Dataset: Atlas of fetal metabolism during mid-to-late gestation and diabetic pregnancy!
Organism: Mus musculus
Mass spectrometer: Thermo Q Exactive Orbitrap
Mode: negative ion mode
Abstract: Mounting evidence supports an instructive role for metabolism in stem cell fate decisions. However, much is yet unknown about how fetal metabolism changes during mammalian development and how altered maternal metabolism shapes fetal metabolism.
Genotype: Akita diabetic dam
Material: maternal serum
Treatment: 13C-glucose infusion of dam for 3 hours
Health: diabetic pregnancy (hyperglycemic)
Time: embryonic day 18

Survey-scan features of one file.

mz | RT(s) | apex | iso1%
391.0389 | 747 | 2.0e4 | -
619.1283 | 747 | 1.9e4 | -
450.0449 | 747 | 1.5e4 | -
271.0802 | 750 | 2.5e5 | 8
293.0621 | 750 | 1.8e5 | 10
182.8961 | 750 | 1.4e5 | -
667.4306 | 750 | 1.3e5 | 34
445.1911 | 750 | 1.3e5 | 19
173.0418 | 750 | 1.1e5 | -
173.0765 | 750 | 1.1e5 | -
619.3021 | 750 | 6.4e4 | 35
184.8924 | 750 | 4.4e4 | -
362.1465 | 750 | 4.3e4 | -
120.0109 | 750 | 3.5e4 | -
176.1132 | 750 | 3.2e4 | -
184.9681 | 750 | 2.4e4 | -
94.9687 | 750 | 2.3e4 | -
405.1660 | 750 | 2.2e4 | -
309.0358 | 750 | 2.0e4 | -
174.1004 | 753 | 1.5e5 | -
543.3071 | 753 | 1.5e5 | 26
391.1783 | 753 | 1.4e5 | 17
384.1906 | 753 | 1.3e5 | 19
695.4366 | 753 | 1.2e5 | 38
257.0856 | 753 | 1.1e5 | -
156.0762 | 753 | 9.1e4 | -
373.0643 | 753 | 8.0e4 | 14
565.2889 | 753 | 7.5e4 | 27
467.1728 | 753 | 7.2e4 | 20
385.1704 | 753 | 6.0e4 | -
451.0413 | 753 | 5.1e4 | -
717.4183 | 753 | 4.8e4 | 43
355.0539 | 753 | 4.7e4 | -
558.3012 | 753 | 3.7e4 | 25
583.3257 | 753 | 3.6e4 | -
641.2846 | 753 | 3.4e4 | -
184.9527 | 753 | 3.0e4 | -
407.1513 | 753 | 2.7e4 | -
580.2833 | 753 | 2.6e4 | -
273.0597 | 753 | 2.6e4 | -
94.9544 | 753 | 2.1e4 | -
529.1646 | 753 | 1.9e4 | -
547.1749 | 753 | 1.8e4 | -
739.4002 | 753 | 1.7e4 | -
581.2624 | 753 | 1.5e4 | -
433.1725 | 753 | 1.4e4 | -
178.0583 | 756 | 1.2e5 | 9
182.8989 | 756 | 1.1e5 | -
173.0791 | 756 | 1.0e5 | -
173.0441 | 756 | 8.3e4 | -
211.0588 | 756 | 7.5e4 | -
173.1652 | 756 | 6.3e4 | -
489.1547 | 756 | 3.7e4 | -
251.0930 | 756 | 3.3e4 | -
173.1337 | 756 | 2.8e4 | -
395.0460 | 756 | 1.8e4 | -
104.9985 | 756 | 1.7e4 | -
435.1676 | 756 | 1.7e4 | -
173.0882 | 760 | 3.1e4 | -
475.1599 | 760 | 2.8e4 | -
281.2475 | 760 | 2.6e4 | -
251.0517 | 760 | 2.4e4 | -
182.9255 | 760 | 2.1e4 | -
372.0679 | 760 | 1.9e4 | -
184.9428 | 760 | 1.4e4 | -
235.0776 | 763 | 1.5e5 | 10
173.1108 | 763 | 4.7e4 | -
182.9788 | 763 | 3.9e4 | -
455.0125 | 763 | 2.8e4 | -
485.0239 | 763 | 2.2e4 | -
279.0675 | 766 | 1.0e5 | 10
182.9808 | 766 | 3.9e4 | -
377.0356 | 766 | 2.6e4 | -
407.0469 | 766 | 2.3e4 | -
94.9914 | 769 | 1.3e5 | -
301.0493 | 769 | 7.6e4 | 12
317.8725 | 769 | 2.7e4 | -
337.0257 | 769 | 1.6e4 | -
361.2302 | 773 | 5.4e4 | -
295.0414 | 773 | 2.7e4 | -
535.3409 | 773 | 2.0e4 | -
317.0232 | 773 | 1.9e4 | -
476.9942 | 773 | 1.8e4 | -
329.0699 | 773 | 1.7e4 | -
383.2121 | 776 | 6.5e4 | -
285.0958 | 776 | 2.5e4 | -
173.1300 | 776 | 2.3e4 | -
405.1938 | 776 | 1.8e4 | -
184.9938 | 776 | 1.5e4 | -
196.9744 | 776 | 1.4e4 | -
112.9356 | 779 | 1.8e5 | -
209.1005 | 779 | 1.2e5 | -
182.9868 | 779 | 9.1e4 | -
182.9975 | 779 | 3.8e4 | -
307.0778 | 779 | 2.5e4 | -
315.0647 | 779 | 1.5e4 | -
249.0933 | 783 | 2.2e4 | -
293.0831 | 783 | 1.8e4 | -
186.9640 | 783 | 1.7e4 | -
183.0272 | 786 | 1.3e5 | -
197.9563 | 786 | 5.1e4 | -
185.0254 | 786 | 4.0e4 | -
95.0035 | 786 | 1.9e4 | -
191.0487 | 786 | 1.6e4 | -
163.9859 | 786 | 1.6e4 | -
94.9914 | 789 | 1.8e5 | -
260.9282 | 789 | 3.1e4 | -
242.9602 | 789 | 2.2e4 | -
198.9528 | 793 | 1.8e5 | -
199.9524 | 793 | 2.3e4 | -
302.9268 | 793 | 1.6e4 | -
254.9805 | 796 | 2.0e5 | 8
258.9199 | 796 | 1.4e5 | -
276.9307 | 796 | 1.2e5 | -
118.9499 | 796 | 7.0e4 | -
238.9856 | 796 | 3.4e4 | -
280.9019 | 796 | 3.3e4 | -
164.9824 | 796 | 3.0e4 | -
160.9680 | 796 | 2.6e4 | -
259.9195 | 796 | 2.3e4 | -
232.9750 | 796 | 2.3e4 | -
400.8593 | 796 | 1.5e4 | -
220.9349 | 800 | 1.0e5 | -
275.9341 | 800 | 3.2e4 | -
288.9860 | 800 | 2.2e4 | -
94.9689 | 800 | 2.0e4 | -
234.9824 | 800 | 1.9e4 | -
298.9123 | 804 | 1.5e5 | 18
219.9386 | 804 | 3.1e4 | -
360.8674 | 804 | 1.8e4 | -
320.8945 | 807 | 6.1e4 | -
136.9605 | 807 | 3.9e4 | -
297.9160 | 807 | 3.6e4 | -
358.8788 | 807 | 3.1e4 | -
184.8946 | 807 | 2.9e4 | -
286.0121 | 807 | 2.2e4 | -
398.8708 | 807 | 2.2e4 | -
300.9018 | 807 | 2.0e4 | -
257.9236 | 811 | 3.6e4 | -
182.9456 | 811 | 3.6e4 | -
196.9274 | 811 | 3.4e4 | -
360.8865 | 811 | 2.4e4 | -
182.9298 | 814 | 5.9e4 | -
277.9302 | 814 | 2.3e4 | -
319.8976 | 814 | 1.9e4 | -
260.8726 | 821 | 1.8e5 | -
118.9406 | 821 | 6.7e4 | -
282.8545 | 821 | 5.5e4 | -
378.8417 | 821 | 2.3e4 | -
358.8487 | 821 | 2.1e4 | -
471.9594 | 821 | 1.7e4 | -
398.8225 | 825 | 1.2e5 | -
420.8047 | 825 | 3.7e4 | -
322.8467 | 825 | 1.7e4 | -
442.7865 | 825 | 1.5e4 | -
311.1675 | 828 | 2.4e4 | -
234.9125 | 828 | 2.0e4 | -
182.8978 | 832 | 1.3e5 | -
183.0293 | 832 | 1.1e5 | -
184.9870 | 832 | 4.4e4 | -
185.0277 | 832 | 3.5e4 | -
358.8363 | 832 | 2.3e4 | -
276.8465 | 832 | 1.8e4 | -
438.8150 | 832 | 1.7e4 | -
318.8567 | 835 | 5.2e5 | -
340.8385 | 835 | 1.7e5 | -
158.9238 | 835 | 1.3e5 | -
174.9455 | 835 | 1.1e5 | -
336.8970 | 835 | 8.5e4 | 21
270.0068 | 835 | 7.3e4 | -
362.8206 | 835 | 5.5e4 | -
252.9232 | 835 | 4.7e4 | -
335.9006 | 835 | 2.5e4 | -
315.0401 | 835 | 2.3e4 | -
198.9075 | 835 | 2.0e4 | -
551.9256 | 835 | 1.9e4 | -
384.8023 | 835 | 1.8e4 | -
272.8822 | 839 | 2.8e4 | -
380.8311 | 839 | 2.2e4 | -
135.9434 | 839 | 1.7e4 | -
182.9970 | 842 | 3.3e4 | -
411.0881 | 846 | 1.9e4 | -
484.8774 | 846 | 1.8e4 | -
388.8902 | 846 | 1.6e4 | -
343.0620 | 849 | 1.7e4 | -
95.0035 | 849 | 1.7e4 | -
180.9507 | 853 | 2.1e4 | -
182.9553 | 856 | 1.0e5 | -
182.9558 | 856 | 9.9e4 | -
478.7886 | 856 | 1.6e4 | -
184.9255 | 856 | 1.5e4 | -
182.8974 | 860 | 1.1e5 | -
183.0262 | 860 | 8.8e4 | -
182.9805 | 860 | 3.2e4 | -
194.9387 | 863 | 4.6e4 | -
156.9534 | 863 | 2.4e4 | -
158.9424 | 867 | 9.0e4 | -
168.0485 | 867 | 5.2e4 | -
214.9383 | 867 | 1.8e4 | -
510.8736 | 867 | 1.5e4 | -
